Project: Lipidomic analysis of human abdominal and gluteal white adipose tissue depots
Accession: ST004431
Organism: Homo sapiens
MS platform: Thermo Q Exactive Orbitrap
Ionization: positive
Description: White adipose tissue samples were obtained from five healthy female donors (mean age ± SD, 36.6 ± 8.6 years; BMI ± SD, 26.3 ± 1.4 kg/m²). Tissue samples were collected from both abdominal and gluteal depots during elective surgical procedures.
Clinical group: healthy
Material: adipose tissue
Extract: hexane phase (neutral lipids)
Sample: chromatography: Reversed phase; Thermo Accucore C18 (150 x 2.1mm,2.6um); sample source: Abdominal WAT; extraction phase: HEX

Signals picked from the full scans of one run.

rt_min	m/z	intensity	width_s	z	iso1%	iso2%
24.30	593.579	2.3e5	21	-	-	-
24.30	769.712	1.9e5	240	-	-	-
24.30	612.184	1.3e5	16	-	-	-
24.35	941.795	1.1e6	16	1	57	25
24.35	968.902	6.0e5	16	1	71	-
24.35	862.787	4.4e5	267	-	-	-
24.35	864.765	3.1e5	547	-	-	-
24.35	993.810	2.8e5	19	-	-	-
24.35	947.842	2.1e5	29	-	-	-
24.39	897.787	1.4e6	13	-	-	-
24.39	898.790	1.3e6	19	-	-	-
24.39	1188.015	2.1e5	29	1	77	-
24.39	834.756	1.8e5	267	-	-	-
24.39	308.280	1.6e5	502	-	-	-
24.39	973.855	1.5e5	11	-	-	-
24.39	439.151	1.5e5	140	-	-	-
24.44	878.856	1.4e6	16	1	69	-
24.48	1157.042	1.2e6	37	1	86	-
24.48	1040.997	2.7e5	37	1	71	-
24.48	702.864	2.7e5	159	-	-	-
24.48	385.179	1.5e5	227	-	-	-
24.48	641.839	1.3e5	24	-	-	-
24.53	1033.839	8.9e5	16	1	61	22
24.53	904.872	5.7e5	16	1	49	-
24.53	1161.999	4.7e5	27	1	88	-
24.53	1105.009	3.3e5	32	1	84	-
24.53	1023.811	3.0e5	13	-	-	-
24.53	877.842	2.6e5	13	-	-	-
24.53	1050.827	2.5e5	13	-	-	-
24.53	1032.955	2.4e5	13	1	74	-
24.53	1101.829	2.4e5	13	-	-	-
24.53	536.166	1.8e5	19	-	-	-
24.53	651.867	1.7e5	154	-	-	-
24.53	844.741	1.6e5	281	-	-	-
24.53	1109.965	1.4e5	16	-	-	-
24.53	263.237	1.3e5	502	-	-	-
24.57	821.796	7.0e5	13	1	56	-
24.57	960.816	5.5e5	19	1	60	-
24.57	859.756	4.3e5	19	1	57	-
24.57	661.613	3.9e5	27	1	52	-
24.57	298.347	1.4e5	507	-	-	-
24.57	273.262	1.3e5	496	-	-	-
24.62	1007.840	1.0e6	11	1	77	-
24.62	949.856	4.8e5	35	1	62	-
24.62	354.285	2.2e5	573	-	-	-
24.66	970.916	9.9e5	16	1	71	-
24.66	921.826	4.6e5	19	-	-	-
24.66	394.353	4.4e5	644	-	-	-
24.66	915.779	4.1e5	16	-	-	-
24.66	424.364	3.8e5	591	-	-	-
24.66	975.871	2.5e5	19	-	-	-
24.66	636.557	2.2e5	438	-	-	-
24.66	1026.940	2.1e5	24	1	80	-
24.71	901.807	1.4e6	129	-	-	-
24.71	852.839	9.6e5	13	1	51	-
24.71	857.795	2.8e5	11	1	71	-
24.71	891.822	2.2e5	129	-	-	-
24.71	365.106	1.7e5	154	-	-	-
24.75	1131.025	8.6e5	51	1	79	-
24.75	1135.981	3.4e5	40	1	81	-
24.75	792.709	2.4e5	227	1	54	-
24.75	759.224	2.0e5	552	-	-	-
24.75	607.566	2.0e5	13	-	-	-
24.75	641.468	1.2e5	29	-	-	-
24.79	1007.825	1.2e6	13	1	67	26
24.79	1075.807	3.6e5	13	1	57	-
24.79	883.809	3.4e5	13	1	58	-
24.79	997.797	3.4e5	16	1	59	-
24.79	1006.938	3.3e5	13	1	63	-
24.79	866.815	3.0e5	69	1	69	-
24.79	1024.816	2.7e5	27	-	-	-
24.79	850.821	2.0e5	11	-	-	-
24.79	865.769	1.6e5	350	-	-	-
24.79	991.933	1.6e5	21	-	-	-
24.79	750.626	1.2e5	62	-	-	-
24.79	328.357	1.2e5	45	-	-	-
24.79	553.415	1.2e5	37	-	-	-
24.84	934.960	8.7e5	16	1	55	-
24.84	605.552	5.8e5	16	1	37	-
24.84	633.582	4.2e5	19	-	-	-
24.84	635.598	2.8e5	16	-	-	-
24.84	315.253	1.1e5	32	-	-	-
24.88	680.482	3.3e5	573	-	-	-
24.88	1038.937	2.0e5	13	1	104	-
24.88	839.790	1.6e5	92	-	-	-
24.88	401.217	1.6e5	48	-	-	-
24.88	523.474	1.2e5	24	-	-	-
24.93	895.810	1.1e6	16	1	57	-
24.93	1171.056	2.7e5	13	-	-	-
24.93	758.223	2.6e5	568	-	-	-
24.93	343.132	2.2e5	224	-	-	-
24.93	312.327	1.7e5	541	-	-	-
24.97	995.840	5.1e5	13	1	70	-
24.97	371.163	3.3e5	224	-	-	-
24.97	770.851	1.7e5	157	-	-	-
25.02	1005.883	7.6e5	16	1	73	33
25.02	313.274	4.8e5	605	-	-	-
25.02	1069.027	4.7e5	16	1	79	32
25.02	1040.959	4.7e5	19	1	76	-
25.02	357.147	4.3e5	246	-	-	-
25.02	910.793	3.5e5	302	-	-	-
25.02	1185.075	3.1e5	45	1	81	36
25.02	951.831	1.6e5	13	1	95	-
25.02	619.602	1.5e5	13	-	-	-
25.02	640.587	1.3e5	486	-	-	-
25.06	1091.009	2.6e5	11	1	66	-
25.06	1190.028	1.7e5	35	-	-	-
25.11	384.208	2.8e5	173	-	-	-
25.11	425.135	1.8e5	195	-	-	-
25.11	870.758	1.4e5	238	-	-	-
25.15	607.567	8.8e5	13	1	38	-
25.15	909.789	6.9e5	275	-	-	-
25.15	981.809	5.0e5	11	1	73	-
25.15	829.727	4.9e5	249	-	-	-
25.15	579.536	1.7e5	27	-	-	-
25.15	493.123	1.1e5	92	-	-	-
25.15	377.326	1.1e5	11	-	-	-
25.20	1043.013	6.9e5	13	1	65	-
25.20	970.916	6.9e5	13	1	71	-
25.20	1159.057	6.5e5	32	1	83	33
25.20	928.838	5.9e5	43	-	-	-
25.20	908.789	5.8e5	13	-	-	-
25.20	864.839	5.3e5	16	1	62	-
25.20	1164.012	3.1e5	27	1	79	-
25.20	1064.993	2.6e5	16	1	69	-
25.20	978.931	2.1e5	32	-	-	-
25.20	835.759	1.4e5	29	-	-	-
25.20	767.696	1.2e5	32	-	-	-
25.20	799.679	1.1e5	16	-	-	-
25.24	969.825	4.0e5	19	1	64	-
25.24	869.795	2.8e5	13	-	-	-
25.24	437.346	1.6e5	165	-	-	-
25.24	626.845	1.3e5	130	-	-	-
25.28	593.586	2.4e5	27	-	-	-
25.28	431.918	1.2e5	117	-	-	-
25.33	920.861	9.2e5	16	1	61	-
25.33	272.259	7.4e5	591	-	-	-
25.33	460.364	1.2e5	448	-	-	-
25.37	312.363	6.1e5	578	-	-	-
25.37	436.343	4.9e5	257	-	-	-
25.37	1133.042	4.2e5	21	1	78	-
25.37	989.033	3.8e5	16	1	69	-
25.37	925.816	2.4e5	16	-	-	-
25.37	1137.996	2.0e5	21	1	88	-
25.37	388.254	1.2e5	19	-	-	-
25.37	296.230	1.1e5	21	-	-	-
25.37	300.202	1.1e5	32	-	-	-
25.42	1061.867	3.8e5	16	1	78	-
25.42	1028.955	3.8e5	16	1	83	-
25.42	932.902	2.3e5	19	1	60	-
25.42	600.469	2.0e5	520	-	-	-
25.42	681.485	1.4e5	515	-	-	-
25.42	285.243	1.3e5	486	-	-	-
25.46	469.394	1.3e5	462	-	-	-
25.46	811.759	1.0e5	21	-	-	-
25.51	383.205	1.3e6	189	-	-	-
25.51	972.932	1.3e6	16	1	68	-
25.51	977.886	5.4e5	13	1	67	-
25.55	871.809	1.3e6	16	1	56	19
25.55	855.742	7.9e5	310	-	-	-
25.55	830.730	2.7e5	257	-	-	-
25.55	828.715	2.5e5	278	-	-	-
25.55	825.696	2.4e5	350	-	-	-
25.55	801.696	1.9e5	273	-	-	-
25.55	887.788	1.8e5	27	-	-	-
25.55	859.766	1.5e5	128	-	-	-
25.55	894.849	1.4e5	38	-	-	-
25.55	793.712	1.2e5	150	-	-	-
25.55	750.794	1.1e5	87	-	-	-
25.55	479.262	9.2e4	24	-	-	-
25.60	927.835	7.5e5	40	-	-	-
25.60	962.993	2.1e5	11	1	74	-
25.60	892.834	1.4e5	136	-	-	-
25.60	358.201	1.2e5	152	-	-	-
25.64	1035.862	3.2e5	27	1	66	-
25.64	906.887	2.1e5	27	1	78	-
25.64	925.888	2.0e5	13	-	-	-
25.64	819.728	9.5e4	30	-	-	-
25.68	929.838	3.3e5	46	-	-	-
25.78	918.887	5.2e5	16	1	66	-
25.78	709.826	1.2e5	111	-	-	-
25.78	553.416	8.7e4	19	-	-	-
25.82	1007.899	1.5e6	17	1	71	28
25.82	951.873	9.9e5	25	1	54	21
25.82	923.842	3.5e5	19	-	-	-
25.82	1023.873	1.8e5	11	-	-	-
25.82	767.697	9.5e4	19	-	-	-
25.87	895.715	1.1e5	85	-	-	-
25.87	523.473	8.7e4	25	-	-	-
25.91	1187.093	1.3e5	19	-	-	-
25.91	802.697	1.0e5	137	-	-	-
25.91	475.311	8.2e4	25	-	-	-
25.96	512.417	3.8e5	583	-	-	-
25.96	655.337	1.1e5	25	-	-	-
25.96	497.425	9.8e4	25	-	-	-
25.96	684.805	8.5e4	14	-	-	-
26.00	950.912	6.5e5	41	1	61	23
26.00	957.827	2.9e5	22	1	68	-
26.00	955.868	2.4e5	38	-	-	-
26.00	828.811	1.0e5	55	-	-	-
26.00	811.760	9.9e4	19	-	-	-
26.05	925.857	1.0e6	17	1	60	17
26.05	997.858	2.2e5	17	1	70	-
26.05	792.673	1.1e5	58	-	-	-
26.14	1123.075	1.7e5	14	1	82	-
26.14	903.748	1.6e5	427	-	-	-
26.14	852.717	1.5e5	331	-	-	-
26.14	948.892	1.4e5	11	-	-	-
26.14	388.255	8.8e4	36	-	-	-
26.19	879.743	1.1e6	385	-	-	-
26.19	1042.975	7.5e5	16	1	71	38
26.19	1037.889	5.0e5	16	1	67	-
26.19	1047.930	2.8e5	16	1	77	-
26.19	897.730	1.9e5	467	-	-	-
26.19	1161.076	1.1e5	16	1	83	-
26.19	293.174	8.2e4	25	-	-	-
26.24	819.728	1.0e5	30	-	-	-
26.24	439.873	1.0e5	101	-	-	-
26.24	719.855	8.7e4	38	-	-	-
26.24	597.441	7.8e4	16	-	-	-
26.28	926.817	1.1e5	87	-	-	-
26.28	665.461	9.3e4	25	-	-	-
26.28	631.810	9.0e4	41	-	-	-
26.33	363.311	7.8e4	27	-	-	-
26.37	894.888	3.6e5	22	1	67	-
26.37	899.842	3.1e5	19	1	58	-
26.37	956.871	1.8e5	38	-	-	-
26.37	684.804	1.1e5	25	-	-	-
26.37	615.488	8.5e4	30	-	-	-
26.42	1011.873	5.8e5	16	1	79	35
26.42	694.834	9.6e4	30	-	-	-
26.42	363.930	8.5e4	25	-	-	-
26.42	324.217	7.3e4	19	-	-	-
26.46	479.263	9.9e4	41	-	-	-
26.46	651.337	9.7e4	25	-	-	-
26.51	1030.975	4.8e5	19	1	75	36
26.51	1035.931	2.2e5	16	-	-	-
26.51	736.610	8.1e4	16	-	-	-
26.55	946.918	1.7e5	11	-	-	-
26.60	974.950	4.4e5	16	1	86	-
26.60	979.904	2.7e5	16	1	72	-
26.60	442.371	1.0e5	286	-	-	-
26.60	587.548	8.5e4	33	-	-	-
26.60	606.788	7.9e4	19	-	-	-
26.64	699.257	2.3e5	515	-	-	-
26.64	454.294	9.4e4	27	-	-	-
26.64	340.929	7.5e4	25	-	-	-
26.69	1177.122	1.2e5	16	1	99	-
26.74	969.884	7.5e5	22	1	68	23
26.74	615.487	8.7e4	27	-	-	-
26.74	337.274	7.4e4	25	-	-	-
26.78	1004.959	1.3e6	16	1	71	27
26.78	855.831	5.1e5	16	1	53	-
26.78	1009.915	4.9e5	16	1	64	-
26.78	1173.088	1.7e5	14	-	-	-
26.78	894.860	1.4e5	16	1	71	-
26.78	863.754	1.3e5	413	-	-	-
26.78	665.462	9.8e4	226	-	-	-
26.78	767.660	9.0e4	38	-	-	-
26.78	476.330	8.3e4	46	-	-	-
26.83	948.933	6.8e5	16	1	63	-
26.83	1049.947	6.3e5	16	1	72	30
26.83	284.295	4.3e5	520	-	-	-
26.83	953.888	3.9e5	16	1	66	-
26.83	1151.106	3.0e5	16	1	93	-
26.83	868.851	1.9e5	13	1	66	-
26.83	565.568	1.9e5	459	-	-	-
26.83	700.255	1.7e5	499	1	51	-
26.87	548.505	8.4e5	459	-	-	-
26.87	684.204	3.5e5	528	-	-	-
26.87	1071.007	3.0e5	14	1	74	-
26.87	772.275	1.3e5	496	1	75	-
26.87	740.677	9.9e4	60	-	-	-
26.87	464.375	9.9e4	128	-	-	-
26.92	663.455	7.8e5	589	1	49	-
26.92	610.185	3.6e5	552	1	63	-
26.92	1125.092	2.9e5	16	1	73	-
26.92	625.238	2.4e5	560	-	-	-
26.92	257.190	1.8e5	502	-	-	-
26.92	388.343	1.6e5	502	-	-	-
26.92	760.222	1.5e5	491	-	-	-
26.92	648.464	1.2e5	274	-	-	-
26.92	263.082	1.1e5	290	-	-	-
26.92	523.473	1.1e5	364	-	-	-
26.92	363.311	9.7e4	228	-	-	-
26.92	767.697	9.0e4	71	-	-	-
26.96	698.256	3.5e5	512	-	-	-
26.96	566.572	8.5e4	73	-	-	-
27.01	978.944	2.9e5	33	1	64	-
27.01	291.872	1.0e5	167	-	-	-
27.01	914.822	9.1e4	30	-	-	-
27.01	811.759	8.7e4	60	-	-	-
27.05	1023.931	1.3e6	14	1	77	26
27.05	646.381	4.0e5	636	-	-	-
27.05	624.237	3.9e5	539	-	-	-
27.05	447.279	3.9e5	644	-	-	-
27.05	647.460	2.4e5	462	-	-	-
27.05	922.918	2.3e5	14	-	-	-
27.05	425.366	1.3e5	443	-	-	-
27.05	927.873	1.2e5	11	-	-	-
27.05	655.337	9.8e4	367	-	-	-
27.05	335.221	8.7e4	340	-	-	-
27.05	531.409	8.3e4	35	-	-	-
27.05	255.196	8.1e4	113	-	-	-
27.10	1059.007	2.7e5	13	1	83	-
27.10	637.306	2.1e5	496	1	36	-
27.10	686.203	1.8e5	547	1	47	-
27.10	274.882	1.3e5	362	-	-	-
27.10	336.311	1.2e5	454	-	-	-
27.10	917.800	9.9e4	43	-	-	-
27.10	604.539	9.8e4	154	-	-	-
27.10	736.611	9.0e4	46	-	-	-
27.14	404.301	1.0e5	386	-	-	-
27.14	550.219	8.7e4	345	-	-	-
27.19	853.727	7.2e5	379	1	60	-
27.19	905.761	5.3e5	363	-	-	-
27.19	827.711	4.5e5	329	-	-	-
27.19	856.746	4.4e5	294	-	-	-
27.19	280.163	3.3e5	502	-	-	-
27.19	251.201	3.0e5	525	-	-	-
27.19	877.729	2.8e5	323	-	-	-
27.19	851.714	2.5e5	358	-	-	-
27.19	626.237	1.6e5	510	-	-	-
27.19	537.537	1.5e5	387	-	-	-
27.19	826.700	1.4e5	251	-	-	-
27.19	839.791	1.1e5	76	-	-	-
27.19	898.736	1.0e5	68	-	-	-
27.19	792.673	9.3e4	190	-	-	-
27.19	935.807	9.2e4	95	-	-	-
27.19	282.280	9.1e4	210	-	-	-
27.19	696.579	8.8e4	101	-	-	-
27.19	896.773	8.7e4	51	-	-	-
27.19	541.452	8.4e4	70	-	-	-
27.19	835.762	8.4e4	27	-	-	-
27.19	251.164	8.3e4	24	-	-	-
27.23	313.144	1.5e6	520	-	-	-
27.23	371.316	1.1e6	520	1	24	-
27.23	369.126	9.0e5	515	-	-	-
27.23	419.316	7.6e5	502	1	30	-
27.23	526.432	6.5e5	660	-	-	-
27.23	585.530	1.1e5	399	-	-	-
27.23	530.407	9.3e4	250	-	-	-
27.23	281.843	8.6e4	89	-	-	-
27.23	782.723	8.1e4	51	-	-	-
27.28	992.959	7.0e5	19	1	70	23
27.28	447.348	3.3e5	520	-	-	-
27.28	1032.991	3.0e5	16	1	78	-
27.28	411.173	1.7e5	502	-	-	-
27.28	839.836	1.6e5	14	-	-	-
27.28	265.217	1.5e5	486	-	-	-
27.28	1179.138	1.5e5	14	-	-	-
27.28	288.254	1.3e5	408	-	-	-
27.28	285.207	8.5e4	169	-	-	-
27.28	415.106	8.3e4	41	-	-	-
27.28	283.840	8.2e4	68	-	-	-
27.28	258.136	8.1e4	35	-	-	-
27.28	480.369	7.2e4	24	-	-	-
27.32	328.082	3.2e5	523	-	-	-
27.32	997.915	2.3e5	19	1	73	-
27.32	433.332	1.8e5	502	-	-	-
27.32	315.253	1.2e5	435	-	-	-
27.32	896.881	1.1e5	11	-	-	-
27.32	377.327	1.1e5	405	-	-	-
27.32	257.100	1.0e5	411	-	-	-
27.37	331.003	5.1e5	504	-	-	-
27.37	1073.023	4.6e5	16	1	80	32
27.37	314.147	3.4e5	507	-	-	-
27.37	549.509	3.3e5	411	-	-	-
27.37	286.959	3.2e5	427	-	-	-
27.37	1077.978	1.9e5	11	-	-	-
27.37	259.191	1.6e5	515	-	-	-
27.37	265.180	1.3e5	502	-	-	-
27.37	287.222	1.2e5	378	-	-	-
27.37	337.216	1.1e5	220	-	-	-
27.41	1153.120	1.9e5	43	1	82	-
27.46	376.270	1.4e5	448	-	-	-
27.46	832.242	7.8e4	44	-	-	-
27.50	401.218	1.4e5	408	-	-	-
27.50	475.311	1.0e5	370	-	-	-
27.50	672.527	7.7e4	44	-	-	-
27.50	307.191	7.6e4	19	-	-	-
27.55	446.276	1.5e6	647	-	-	-
27.55	418.244	1.3e6	641	-	-	-
27.55	1047.007	7.2e5	14	1	85	29
27.55	1051.963	3.1e5	14	1	65	-
27.55	380.338	2.3e5	536	-	-	-
27.55	644.495	1.3e5	427	-	-	-
27.55	712.609	8.2e4	73	-	-	-
27.59	252.998	2.3e5	494	-	-	-
27.59	422.327	2.2e5	267	-	-	-
27.59	536.167	2.1e5	259	-	-	-
27.59	270.280	1.6e5	397	-	-	-
27.59	253.180	1.3e5	438	-	-	-
27.59	252.051	1.1e5	427	-	-	-
27.59	371.102	9.6e4	345	-	-	-
27.59	363.172	9.5e4	364	-	-	-
27.59	264.853	8.5e4	78	-	-	-
27.59	392.796	7.8e4	113	-	-	-
27.59	257.136	7.0e4	19	-	-	-
27.64	251.186	9.7e5	591	-	-	-
